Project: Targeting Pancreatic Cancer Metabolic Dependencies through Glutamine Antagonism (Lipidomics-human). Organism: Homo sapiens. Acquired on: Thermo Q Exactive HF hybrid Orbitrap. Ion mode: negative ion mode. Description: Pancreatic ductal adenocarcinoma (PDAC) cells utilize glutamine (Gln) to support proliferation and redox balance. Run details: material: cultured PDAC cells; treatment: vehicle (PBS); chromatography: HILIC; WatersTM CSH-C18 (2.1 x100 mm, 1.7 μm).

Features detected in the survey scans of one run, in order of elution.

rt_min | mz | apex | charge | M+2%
10.33 | 134.9221 | 7.3e4 | - | -
10.33 | 115.0020 | 6.3e4 | - | -
10.33 | 253.2161 | 4.3e4 | - | -
10.33 | 171.3627 | 3.8e4 | - | -
10.33 | 284.2667 | 2.9e4 | - | -
10.33 | 156.8649 | 2.8e4 | - | -
10.33 | 168.3164 | 2.8e4 | - | -
10.33 | 215.0087 | 2.7e4 | - | -
10.33 | 182.9042 | 2.6e4 | - | -
10.33 | 248.9721 | 2.5e4 | - | -
10.33 | 248.0529 | 2.5e4 | - | -
10.33 | 94.9556 | 2.3e4 | - | -
10.33 | 138.8589 | 2.1e4 | - | -
10.33 | 121.5821 | 2.1e4 | - | -
10.33 | 121.5016 | 2.0e4 | - | -
10.36 | 100.9446 | 1.2e5 | - | -
10.36 | 121.4702 | 7.0e4 | - | -
10.36 | 118.9170 | 6.9e4 | - | -
10.36 | 176.8681 | 4.5e4 | - | -
10.36 | 153.8671 | 4.1e4 | - | -
10.36 | 115.0025 | 4.1e4 | - | -
10.36 | 87.0073 | 4.0e4 | - | -
10.36 | 155.8648 | 3.7e4 | - | -
10.36 | 143.1062 | 2.1e4 | - | -
10.36 | 77.7499 | 1.9e4 | - | -
10.38 | 121.4731 | 1.1e5 | - | -
10.38 | 121.4945 | 6.9e4 | - | -
10.38 | 155.8639 | 4.0e4 | - | -
10.38 | 199.0754 | 2.7e4 | - | -
10.38 | 77.7572 | 2.2e4 | - | -
10.40 | 121.5186 | 8.1e4 | - | -
10.40 | 77.7462 | 7.1e4 | - | -
10.40 | 77.7691 | 6.9e4 | - | -
10.40 | 121.4525 | 4.5e4 | - | -
10.40 | 121.5404 | 4.3e4 | - | -
10.40 | 77.7698 | 3.7e4 | - | -
10.40 | 227.2005 | 3.7e4 | - | -
10.40 | 77.7805 | 3.7e4 | - | -
10.40 | 77.7353 | 3.6e4 | - | -
10.40 | 157.1225 | 3.2e4 | - | -
